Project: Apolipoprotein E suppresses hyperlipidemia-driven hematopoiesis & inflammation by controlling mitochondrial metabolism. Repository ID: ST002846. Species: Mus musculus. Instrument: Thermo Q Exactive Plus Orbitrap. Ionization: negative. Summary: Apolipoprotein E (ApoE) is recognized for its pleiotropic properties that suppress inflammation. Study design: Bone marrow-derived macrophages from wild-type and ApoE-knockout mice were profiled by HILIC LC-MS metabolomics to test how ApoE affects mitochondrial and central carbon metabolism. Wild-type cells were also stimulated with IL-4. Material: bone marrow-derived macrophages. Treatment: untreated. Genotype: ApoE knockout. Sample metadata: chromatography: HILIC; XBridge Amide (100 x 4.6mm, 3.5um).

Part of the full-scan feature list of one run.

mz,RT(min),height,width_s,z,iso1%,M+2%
148.062,6.20,5.0e4,22,-,-,-
375.167,6.20,4.7e4,26,-,-,-
245.067,6.20,4.5e4,29,-,-,-
200.057,6.20,3.2e4,17,-,-,-
173.082,6.23,6.8e5,50,1,8,-
275.036,6.23,3.7e5,38,-,-,-
183.066,6.23,2.9e5,33,-,-,-
189.041,6.23,2.5e5,38,-,-,-
169.051,6.23,1.8e5,48,-,-,-
399.089,6.23,1.5e5,19,-,-,-
160.912,6.23,1.5e5,63,-,-,-
359.172,6.23,1.4e5,26,-,-,-
141.056,6.23,1.3e5,46,-,-,-
293.070,6.23,1.2e5,32,-,-,-
196.995,6.23,1.0e5,41,-,-,-
122.986,6.23,1.0e5,32,-,-,-
313.052,6.23,9.7e4,22,-,-,-
253.121,6.23,9.0e4,39,-,-,-
188.093,6.23,8.6e4,37,-,-,-
314.083,6.23,7.1e4,34,-,-,-
177.023,6.23,7.0e4,24,-,-,-
400.102,6.23,5.7e4,32,-,-,-
159.992,6.23,4.8e4,20,-,-,-
120.020,6.23,4.8e4,99,-,-,-
140.956,6.23,4.6e4,41,-,-,-
339.112,6.23,4.6e4,12,-,-,-
203.129,6.26,7.7e5,44,-,-,-
189.077,6.26,5.1e5,41,-,-,-
175.061,6.26,4.4e5,39,1,9,-
127.040,6.26,3.4e5,50,-,-,-
158.082,6.26,2.9e5,49,-,-,-
112.040,6.26,2.2e5,32,-,-,-
205.072,6.26,2.1e5,36,-,-,-
263.150,6.26,1.5e5,27,-,-,-
145.014,6.26,1.4e5,27,-,-,-
271.192,6.26,1.1e5,10,-,-,-
119.031,6.26,9.0e4,81,-,-,-
156.984,6.26,8.5e4,55,-,-,-
92.975,6.26,8.3e4,34,-,-,-
351.112,6.26,8.2e4,50,-,-,-
351.203,6.26,7.7e4,29,-,-,-
215.056,6.26,7.1e4,55,-,-,-
120.017,6.26,7.1e4,113,-,-,-
144.968,6.26,7.0e4,34,-,-,-
209.082,6.26,6.3e4,46,-,-,-
61.020,6.26,6.3e4,75,-,-,-
260.974,6.26,5.3e4,12,-,-,-
216.096,6.26,5.1e4,15,-,-,-
267.054,6.26,5.0e4,32,-,-,-
122.000,6.26,4.6e4,31,-,-,-
181.054,6.26,3.9e4,10,-,-,-
351.148,6.26,3.7e4,12,-,-,-
134.047,6.29,3.6e5,20,-,-,-
101.024,6.29,2.6e5,55,-,-,-
151.061,6.29,2.1e5,19,-,-,-
329.047,6.29,2.0e5,32,-,-,-
158.912,6.29,1.6e5,43,-,-,-
277.033,6.29,1.3e5,38,-,-,-
202.026,6.29,1.3e5,68,-,-,-
293.029,6.29,8.3e4,26,-,-,-
167.072,6.29,5.4e4,15,-,-,-
336.971,6.29,4.6e4,46,-,-,-
356.982,6.29,4.3e4,15,-,-,-
100.961,6.29,4.0e4,29,-,-,-
147.066,6.31,8.5e5,36,1,7,-
143.035,6.31,6.1e5,32,1,8,-
275.114,6.31,1.3e5,48,-,-,-
124.999,6.31,1.2e5,53,-,-,-
327.067,6.31,9.3e4,32,-,-,-
233.067,6.31,8.2e4,39,-,-,-
243.046,6.31,8.0e4,55,-,-,-
184.038,6.31,7.6e4,24,-,-,-
278.010,6.31,7.6e4,29,-,-,-
160.062,6.31,5.0e4,51,-,-,-
300.040,6.31,4.8e4,29,-,-,-
365.128,6.31,4.7e4,26,-,-,-
215.015,6.34,4.8e5,105,-,-,-
127.077,6.34,4.4e5,41,-,-,-
261.134,6.34,4.3e5,43,-,-,-
172.958,6.34,3.3e5,103,-,-,-
192.067,6.34,3.3e5,48,-,-,-
85.030,6.34,3.1e5,122,-,-,-
190.971,6.34,2.0e5,32,-,-,-
271.041,6.34,1.1e5,36,-,-,-
158.046,6.34,1.1e5,41,-,-,-
169.878,6.34,9.9e4,39,-,-,-
309.102,6.34,9.9e4,49,-,-,-
235.119,6.34,9.1e4,43,-,-,-
371.105,6.34,6.9e4,34,-,-,-
219.051,6.34,6.9e4,32,-,-,-
121.014,6.34,5.7e4,115,-,-,-
413.105,6.34,5.6e4,15,-,-,-
373.151,6.34,4.8e4,9,-,-,-
237.090,6.34,4.6e4,37,-,-,-
241.031,6.37,8.3e5,96,-,-,-
240.028,6.37,2.0e5,22,-,-,-
207.043,6.37,1.4e5,34,-,-,-
192.968,6.37,1.4e5,29,-,-,-
236.971,6.37,1.3e5,60,-,-,-
337.133,6.37,8.7e4,32,-,-,-
191.056,6.37,7.8e4,55,-,-,-
349.187,6.37,7.0e4,43,-,-,-
141.062,6.37,6.9e4,101,-,-,-
297.111,6.37,6.9e4,24,-,-,-
175.025,6.37,6.3e4,34,-,-,-
142.975,6.37,6.2e4,31,-,-,-
60.020,6.37,5.7e4,20,-,-,-
328.063,6.37,5.7e4,31,-,-,-
167.038,6.37,4.9e4,22,-,-,-
223.082,6.37,4.7e4,15,-,-,-
97.041,6.37,4.5e4,41,-,-,-
375.089,6.37,4.4e4,20,-,-,-
396.984,6.37,4.1e4,14,-,-,-
295.025,6.37,4.0e4,12,-,-,-
243.028,6.40,3.1e5,36,-,-,-
156.998,6.40,2.2e5,119,-,-,-
238.049,6.40,1.2e5,32,-,-,-
157.006,6.40,7.9e4,144,-,-,-
117.075,6.40,7.8e4,120,-,-,-
254.968,6.40,7.6e4,44,-,-,-
320.997,6.40,6.6e4,37,-,-,-
242.025,6.40,5.9e4,14,-,-,-
377.128,6.40,5.4e4,20,-,-,-
239.060,6.40,5.3e4,41,-,-,-
315.068,6.40,5.1e4,32,-,-,-
305.023,6.40,5.1e4,39,-,-,-
217.048,6.40,4.7e4,29,-,-,-
273.038,6.40,4.6e4,27,-,-,-
119.017,6.43,9.4e5,122,-,-,-
171.043,6.43,5.7e5,19,1,7,35
195.088,6.43,5.1e5,20,-,-,-
223.020,6.43,4.2e5,46,1,8,-
205.108,6.43,3.9e5,39,-,-,-
98.025,6.43,3.3e5,32,-,-,-
181.072,6.43,1.2e5,53,-,-,-
116.026,6.43,1.1e5,175,-,-,-
259.041,6.43,9.3e4,38,-,-,-
137.025,6.43,9.2e4,34,-,-,-
180.042,6.43,8.1e4,49,-,-,-
359.094,6.43,7.1e4,7,-,-,-
283.086,6.43,6.0e4,36,-,-,-
225.065,6.43,5.4e4,15,-,-,-
215.165,6.43,5.1e4,51,-,-,-
150.056,6.43,5.0e4,32,-,-,-
329.198,6.43,4.4e4,12,-,-,-
241.217,6.43,4.1e4,32,-,-,-
277.007,6.46,9.7e5,37,-,-,-
83.025,6.46,4.6e5,70,-,-,-
136.991,6.46,1.9e5,108,-,-,-
293.161,6.46,1.7e5,15,-,-,-
141.022,6.46,1.5e5,34,-,-,-
273.057,6.46,1.2e5,32,-,-,-
225.044,6.46,1.2e5,31,-,-,-
319.008,6.46,1.2e5,34,-,-,-
114.020,6.46,1.1e5,39,-,-,-
323.117,6.46,1.1e5,15,-,-,-
170.046,6.46,8.7e4,41,-,-,-
154.051,6.46,8.6e4,44,-,-,-
283.029,6.46,8.2e4,49,-,-,-
331.044,6.46,7.7e4,29,-,-,-
275.054,6.46,7.5e4,10,-,-,-
96.977,6.46,6.3e4,22,-,-,-
142.041,6.46,5.4e4,48,-,-,-
160.908,6.46,5.0e4,22,-,-,-
135.066,6.46,4.6e4,8,-,-,-
111.009,6.46,4.2e4,9,-,-,-
279.039,6.48,7.5e5,10,1,9,35
161.046,6.48,6.9e5,12,-,-,-
279.004,6.48,6.4e5,37,1,9,19
234.976,6.48,2.8e5,99,-,-,-
233.103,6.48,2.4e5,44,-,-,-
114.936,6.48,2.2e5,7,-,-,-
238.994,6.48,1.9e5,101,-,-,-
204.043,6.48,1.5e5,14,-,-,-
127.001,6.48,1.3e5,91,-,-,-
158.912,6.48,1.2e5,17,-,-,-
243.062,6.48,1.2e5,12,-,-,-
232.925,6.48,1.0e5,86,-,-,-
221.067,6.48,7.3e4,61,-,-,-
177.041,6.48,6.4e4,24,-,-,-
206.040,6.48,6.1e4,7,-,-,-
211.059,6.48,5.7e4,17,-,-,-
138.020,6.48,5.7e4,41,-,-,-
200.129,6.48,5.1e4,20,-,-,-
141.078,6.48,4.8e4,44,-,-,-
188.057,6.48,4.7e4,34,-,-,-
155.008,6.48,4.4e4,31,-,-,-
304.052,6.48,4.3e4,7,-,-,-
249.135,6.48,3.9e4,20,-,-,-
215.033,6.48,3.9e4,7,-,-,-
187.061,6.51,1.0e6,14,1,6,-
208.935,6.51,9.6e5,32,-,-,-
168.067,6.51,6.1e5,17,1,9,-
210.932,6.51,3.6e5,34,-,-,-
135.971,6.51,3.6e5,111,-,-,-
175.001,6.51,2.8e5,37,-,-,-
135.031,6.51,2.7e5,19,-,-,-
141.012,6.51,1.8e5,20,-,-,-
286.912,6.51,1.4e5,17,-,-,-
97.066,6.51,1.4e5,41,-,-,-
170.997,6.51,1.4e5,15,-,-,-
299.007,6.51,1.2e5,55,-,-,-
209.934,6.51,1.2e5,12,-,-,-
235.974,6.51,1.2e5,73,-,-,-
167.878,6.51,1.1e5,43,-,-,-
158.995,6.51,8.2e4,122,-,-,-
314.980,6.51,8.0e4,61,-,-,-
111.045,6.51,7.5e4,36,-,-,-
163.061,6.51,7.4e4,53,-,-,-
235.061,6.51,6.8e4,27,-,-,-
288.909,6.51,6.3e4,29,-,-,-
251.069,6.51,6.3e4,43,-,-,-
268.948,6.51,5.8e4,24,-,-,-
306.058,6.51,5.5e4,7,-,-,-
181.035,6.51,4.9e4,53,-,-,-
119.025,6.51,4.7e4,62,-,-,-
287.114,6.51,4.6e4,15,-,-,-
158.127,6.51,4.0e4,19,-,-,-
85.066,6.51,4.0e4,8,-,-,-
184.986,6.51,3.7e4,14,-,-,-
173.004,6.54,8.8e5,38,-,-,-
122.976,6.54,3.2e5,43,-,-,-
169.834,6.54,2.9e5,8,-,-,-
203.023,6.54,1.6e5,53,-,-,-
171.832,6.54,1.5e5,8,-,-,-
199.062,6.54,1.1e5,19,-,-,-
119.031,6.54,8.4e4,65,-,-,-
118.030,6.54,6.6e4,51,-,-,-
315.145,6.54,6.3e4,37,-,-,-
197.022,6.54,6.0e4,15,-,-,-
220.996,6.54,5.4e4,39,-,-,-
326.111,6.54,4.6e4,12,-,-,-
174.004,6.54,4.4e4,17,-,-,-
311.150,6.54,4.3e4,7,-,-,-
119.041,6.54,3.3e4,29,-,-,-
112.052,6.57,1.1e6,20,-,-,-
136.892,6.57,7.6e5,7,-,-,-
170.833,6.57,2.2e5,19,-,-,-
194.906,6.57,2.2e5,10,-,-,-
96.970,6.57,2.1e5,20,-,-,-
153.869,6.57,1.6e5,5,-,-,-
167.072,6.57,1.6e5,14,-,-,-
236.953,6.57,1.4e5,27,-,-,-
127.897,6.57,1.3e5,65,-,-,-
121.039,6.57,1.1e5,75,-,-,-
98.967,6.57,8.2e4,8,-,-,-
255.088,6.57,6.0e4,17,-,-,-
253.075,6.60,1.8e5,19,-,-,-
168.836,6.60,1.3e5,8,-,-,-
239.106,6.60,8.5e4,55,-,-,-
156.945,6.60,7.6e4,34,-,-,-
198.089,6.60,6.9e4,15,-,-,-
373.151,6.60,6.1e4,9,-,-,-
303.233,6.60,3.7e4,14,-,-,-
127.997,6.60,3.1e4,19,-,-,-
178.051,6.63,4.3e5,15,-,-,-
91.030,6.63,2.4e5,9,-,-,-
285.038,6.63,2.2e5,17,-,-,-
257.176,6.63,1.9e5,12,-,-,-
225.090,6.63,1.0e5,31,-,-,-
105.019,6.63,6.9e4,10,-,-,-
431.230,6.63,6.8e4,10,-,-,-
343.140,6.63,3.7e4,14,-,-,-
166.018,6.65,5.8e5,12,-,-,-
323.011,6.65,5.8e4,15,-,-,-
162.934,6.65,5.7e4,19,-,-,-
325.145,6.65,5.6e4,14,-,-,-
284.041,6.65,5.4e4,15,-,-,-
139.051,6.65,4.0e4,24,-,-,-
189.862,6.68,4.0e5,14,-,-,-
191.858,6.68,2.9e5,12,-,-,-
161.936,6.68,1.9e5,17,-,-,-
193.854,6.68,1.4e5,12,-,-,-
172.830,6.68,1.1e5,17,-,-,-
219.008,6.68,1.0e5,24,-,-,-
99.009,6.68,1.0e5,34,-,-,-
287.035,6.68,8.2e4,15,-,-,-
373.081,6.68,7.5e4,19,-,-,-
139.987,6.68,6.9e4,17,-,-,-
192.856,6.68,6.6e4,9,-,-,-
168.014,6.68,4.5e4,8,-,-,-
115.021,6.68,4.2e4,19,-,-,-
144.046,6.68,4.0e4,15,-,-,-
299.114,6.68,3.4e4,10,-,-,-
137.987,6.68,3.1e4,9,-,-,-
165.038,6.71,5.2e5,12,-,-,-
159.939,6.71,4.5e5,19,-,-,-
103.040,6.71,4.1e5,14,-,-,-
233.045,6.71,3.7e5,9,-,-,-
285.135,6.71,3.0e5,15,1,14,-
137.991,6.71,2.7e5,15,-,-,-
271.119,6.71,2.4e5,14,1,16,-
165.019,6.71,2.0e5,22,-,-,-
163.024,6.71,1.7e5,19,-,-,-
204.943,6.71,1.4e5,19,-,-,-
284.005,6.71,1.1e5,17,-,-,-
190.859,6.71,9.1e4,12,-,-,-
252.998,6.71,6.9e4,28,-,-,-
203.946,6.71,6.8e4,15,-,-,-
120.977,6.71,6.7e4,19,-,-,-
142.925,6.71,6.5e4,15,-,-,-
147.028,6.71,6.1e4,8,-,-,-
231.066,6.71,6.0e4,9,-,-,-
231.053,6.71,5.8e4,7,-,-,-
258.976,6.71,5.3e4,12,-,-,-
120.057,6.71,5.0e4,32,-,-,-
223.081,6.71,4.7e4,12,-,-,-
301.129,6.71,4.5e4,53,-,-,-
107.021,6.71,4.5e4,10,-,-,-
224.009,6.71,4.4e4,19,-,-,-
144.866,6.71,3.2e4,8,-,-,-
219.028,6.74,8.0e5,7,-,-,-
218.031,6.74,6.8e5,9,-,-,-
217.035,6.74,3.2e5,9,-,-,-
262.038,6.74,3.2e5,10,-,-,-
263.035,6.74,2.6e5,9,-,-,-
131.014,6.74,2.3e5,10,-,-,-
232.049,6.74,2.2e5,9,-,-,-
159.845,6.74,2.0e5,12,-,-,-
164.042,6.74,2.0e5,12,-,-,-
261.042,6.74,1.9e5,9,-,-,-
161.842,6.74,1.9e5,14,-,-,-
103.024,6.74,1.7e5,12,-,-,-
170.829,6.74,1.7e5,12,-,-,-
130.017,6.74,1.4e5,10,-,-,-
175.021,6.74,1.3e5,9,-,-,-
203.035,6.74,1.3e5,12,-,-,-
199.009,6.74,1.2e5,15,-,-,-
191.035,6.74,1.2e5,12,-,-,-
60.019,6.74,1.2e5,12,-,-,-
225.005,6.74,1.1e5,12,-,-,-
141.023,6.74,1.1e5,15,-,-,-
174.024,6.74,1.0e5,10,-,-,-
173.024,6.74,9.4e4,9,-,-,-
143.869,6.74,7.6e4,8,-,-,-
186.114,6.74,7.5e4,29,-,-,-
216.039,6.74,5.6e4,10,-,-,-
162.028,6.74,5.0e4,8,-,-,-
230.070,6.74,4.9e4,7,-,-,-
149.024,6.74,4.6e4,14,-,-,-
260.045,6.74,4.1e4,7,-,-,-
146.090,6.74,4.0e4,12,-,-,-
120.032,6.74,3.6e4,21,-,-,-
269.212,6.74,3.5e4,14,-,-,-
169.070,6.74,3.4e4,15,-,-,-
297.005,6.74,3.1e4,17,-,-,-
190.038,6.77,8.4e4,20,-,-,-
299.150,6.77,6.9e4,41,-,-,-
119.947,6.77,4.3e4,10,-,-,-
119.070,6.77,3.3e4,24,-,-,-
149.061,6.77,3.2e4,27,-,-,-
160.842,6.80,7.9e5,19,-,-,-
139.998,6.80,7.3e5,10,-,-,-
190.055,6.80,6.6e5,7,-,-,-
94.925,6.80,5.2e5,5,-,-,-
132.900,6.80,4.6e5,5,-,-,-
120.035,6.80,4.5e5,22,-,-,-
257.140,6.80,4.0e5,35,1,13,-
137.892,6.80,3.4e5,7,-,-,-
292.023,6.80,3.2e5,24,1,12,33
217.011,6.80,3.1e5,49,-,-,-
315.182,6.80,2.5e5,7,-,-,-
180.860,6.80,2.4e5,12,-,-,-
159.030,6.80,2.2e5,39,-,-,-
129.019,6.80,2.2e5,20,-,-,-
125.900,6.80,2.2e5,7,-,-,-
197.808,6.80,2.0e5,9,-,-,-
177.860,6.80,2.0e5,14,-,-,-
155.911,6.80,1.9e5,9,-,-,-
178.859,6.80,1.9e5,12,-,-,-
174.861,6.80,1.8e5,10,-,-,-
195.811,6.80,1.7e5,7,-,-,-
157.908,6.80,1.7e5,7,-,-,-
357.156,6.80,1.6e5,9,-,-,-
526.165,6.80,1.5e5,19,-,-,-
237.054,6.80,1.4e5,7,-,-,-
153.869,6.80,1.4e5,12,-,-,-
287.150,6.80,1.3e5,22,-,-,-
301.166,6.80,1.2e5,20,-,-,-
182.862,6.80,1.1e5,14,-,-,-
176.859,6.80,1.0e5,12,-,-,-
199.805,6.80,1.0e5,7,-,-,-
176.039,6.80,1.0e5,9,-,-,-
202.039,6.80,9.8e4,10,-,-,-
199.001,6.80,9.1e4,22,-,-,-
242.961,6.80,8.2e4,56,-,-,-
223.074,6.80,7.8e4,55,-,-,-
216.015,6.80,7.4e4,15,-,-,-
321.015,6.80,7.4e4,17,-,-,-
221.082,6.80,7.2e4,22,-,-,-
155.866,6.80,7.2e4,7,-,-,-
329.161,6.80,6.5e4,22,-,-,-
217.050,6.80,6.0e4,7,-,-,-
313.166,6.80,5.2e4,10,-,-,-
243.008,6.80,5.1e4,14,-,-,-
200.998,6.80,4.9e4,12,-,-,-
181.051,6.80,3.9e4,15,-,-,-
158.847,6.80,3.6e4,17,-,-,-
299.186,6.80,3.1e4,14,-,-,-
162.840,6.82,6.2e5,19,-,-,-
